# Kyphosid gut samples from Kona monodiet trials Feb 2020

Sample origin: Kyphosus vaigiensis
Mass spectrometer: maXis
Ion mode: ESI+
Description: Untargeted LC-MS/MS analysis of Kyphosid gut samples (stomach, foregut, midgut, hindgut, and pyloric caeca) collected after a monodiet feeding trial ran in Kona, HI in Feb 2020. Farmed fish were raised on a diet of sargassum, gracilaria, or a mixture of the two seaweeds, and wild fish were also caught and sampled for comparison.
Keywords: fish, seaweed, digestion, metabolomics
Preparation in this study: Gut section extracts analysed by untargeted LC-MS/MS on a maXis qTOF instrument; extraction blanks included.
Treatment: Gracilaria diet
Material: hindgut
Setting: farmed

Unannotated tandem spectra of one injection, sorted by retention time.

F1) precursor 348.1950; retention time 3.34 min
86.0874  54, 104.0445  11, 110.0628  19, 116.0648  15, 120.0738  56, 129.0956  20, 130.0588  9, 135.0742  33, 136.0701  19, 141.0956  10, 147.0746  100, 148.0794  19, 149.0891  31, 150.0546  12, 151.0686  8, 155.1119  14, 156.1143  9, 160.0728  18, 171.1449  45, 172.1511  9, 175.0704  29, 177.0881  8, 193.0815  34, 195.0956  9, 199.1785  8, 201.1217  13, 300.0885  27, 301.0905  9

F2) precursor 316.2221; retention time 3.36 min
84.0351  6, 84.0714  12, 86.0872  100, 87.0458  6, 110.0627  7, 116.0627  14, 118.0776  5, 120.0726  13, 128.1005  13, 129.0961  18, 130.0803  9, 136.0694  9, 143.1117  7, 147.1060  10, 159.0871  4, 159.1084  17, 170.0560  4, 171.1441  29, 172.1484  4, 173.1242  75, 175.1146  5, 187.1400  5, 199.1434  5, 199.1764  17, 201.1185  9, 203.1349  6, 215.1318  4, 217.1521  7

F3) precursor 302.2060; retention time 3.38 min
84.0715  17, 86.0872  100, 87.0900  8, 98.0166  3, 110.0633  5, 116.0631  26, 117.0672  4, 120.0735  13, 129.0953  11, 130.0797  9, 141.0965  4, 146.0539  5, 147.1068  8, 155.1127  3, 156.0708  4, 157.1288  49, 158.1307  5, 159.0697  4, 173.1210  3, 175.1160  4, 185.1598  11, 209.0877  3

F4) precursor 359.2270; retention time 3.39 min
83.0505  14, 84.0350  36, 84.0710  18, 86.0869  93, 101.0609  15, 102.0470  35, 110.0636  16, 116.0641  46, 120.0734  19, 129.0594  41, 129.0969  46, 130.0804  19, 136.0695  24, 138.0852  36, 143.1118  22, 147.1086  16, 152.1019  17, 155.1135  20, 170.1114  21, 173.1269  14, 175.1152  13, 182.1240  80, 183.1092  100, 197.1248  43, 200.1355  22, 201.1189  16, 210.1208  20, 215.1352  58

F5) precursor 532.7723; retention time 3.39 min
86.0872  94, 110.0634  31, 116.0640  13, 120.0741  13, 136.0680  21, 143.1124  16, 156.0714  57, 159.0726  15, 159.1096  11, 170.0900  12, 172.0664  23, 183.1071  18, 185.1597  68, 186.1646  13, 187.0656  18, 187.1061  12, 200.1336  11, 201.0834  31, 201.1196  20, 213.1566  16, 214.1154  12, 215.1344  18, 218.0927  17, 229.1158  21, 235.1156  44, 253.1273  100, 254.1317  22, 301.1095  19

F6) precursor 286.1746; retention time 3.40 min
84.0711  31, 86.0872  100, 87.0886  12, 88.0286  5, 102.0477  5, 110.0637  23, 115.0452  6, 116.0631  62, 117.0681  6, 118.0787  6, 120.0739  20, 121.0768  5, 129.0963  57, 130.0798  14, 132.0952  5, 136.0691  6, 137.0523  5, 143.1117  75, 147.1069  9, 156.0728  6, 171.1089  6, 173.1240  5, 175.1116  6, 187.1042  6, 200.0887  5, 225.0985  5

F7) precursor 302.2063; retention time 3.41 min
84.0711  18, 86.0873  100, 87.0922  4, 110.0167  4, 110.0629  9, 116.0636  24, 120.0738  18, 121.0756  4, 129.0952  20, 130.0810  10, 136.0694  4, 141.0949  9, 147.1058  7, 155.1108  3, 156.0702  8, 157.0612  4, 157.1280  62, 158.0844  5, 158.1318  4, 173.1232  6, 175.1154  8, 183.1088  3, 185.0991  4, 185.1269  4, 185.1600  5, 188.0679  6, 201.1199  5, 209.0912  5

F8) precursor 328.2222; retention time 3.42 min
84.0351  13, 84.0703  13, 86.0874  100, 87.0909  7, 88.0287  6, 101.0620  8, 110.0638  28, 116.0633  87, 117.0648  8, 120.0743  38, 129.0958  20, 130.0809  8, 134.0409  32, 136.0695  12, 141.0562  6, 143.1128  12, 145.0558  6, 147.1061  9, 149.0676  9, 156.0715  12, 173.1224  8, 175.0690  13, 175.1168  8, 185.1608  50, 187.0860  9, 187.1399  29, 209.0904  6, 247.1172  42

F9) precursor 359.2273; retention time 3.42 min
84.0349  41, 84.0721  15, 85.0394  12, 86.0870  100, 101.0617  14, 102.0462  36, 113.0620  13, 116.0638  54, 120.0737  24, 129.0585  22, 129.0957  52, 130.0804  17, 132.0952  17, 136.0693  19, 138.0855  18, 147.1069  20, 155.1136  16, 156.0986  20, 159.0864  14, 173.1237  13, 175.1143  13, 182.1244  23, 183.1089  81, 196.1405  61, 197.1239  52, 201.1197  76, 214.1518  12, 215.1378  40

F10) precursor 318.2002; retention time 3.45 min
84.0712  6, 86.0872  96, 87.0462  5, 87.0896  6, 110.0630  7, 114.0839  16, 116.0632  7, 120.0746  14, 128.0993  5, 129.0951  8, 130.0586  5, 130.0801  6, 136.0712  4, 143.1123  8, 144.0746  3, 146.0536  8, 159.1078  100, 160.1117  9, 171.0935  23, 173.0902  5, 173.1238  49, 175.1138  6, 187.1037  5, 188.0661  20, 199.1773  16, 203.1365  9

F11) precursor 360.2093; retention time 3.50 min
84.0353  21, 84.0708  13, 86.0868  100, 102.0458  28, 110.0626  13, 116.0631  46, 118.0819  9, 120.0732  28, 124.1070  13, 129.0968  21, 136.0691  10, 143.1122  9, 147.1076  13, 152.1005  8, 156.0943  12, 159.0856  13, 169.1294  43, 170.1132  17, 172.1096  13, 177.0490  9, 183.1091  27, 188.0667  13, 197.1258  33, 201.1200  16, 215.1361  45, 217.1343  29, 228.1315  16, 229.1136  10

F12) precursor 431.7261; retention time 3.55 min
84.0355  16, 86.0872  69, 102.0466  11, 116.0630  23, 120.0736  12, 128.1015  12, 129.0957  23, 136.0700  10, 143.1128  17, 158.0872  10, 171.1083  12, 173.0870  18, 173.1239  100, 175.1152  34, 183.1086  13, 185.1611  18, 187.1046  15, 189.0642  9, 197.1247  13, 199.1762  9, 200.1375  11, 201.0842  17, 201.1193  27, 215.1358  28, 228.1319  11, 246.0889  18, 290.1455  15, 405.1737  10
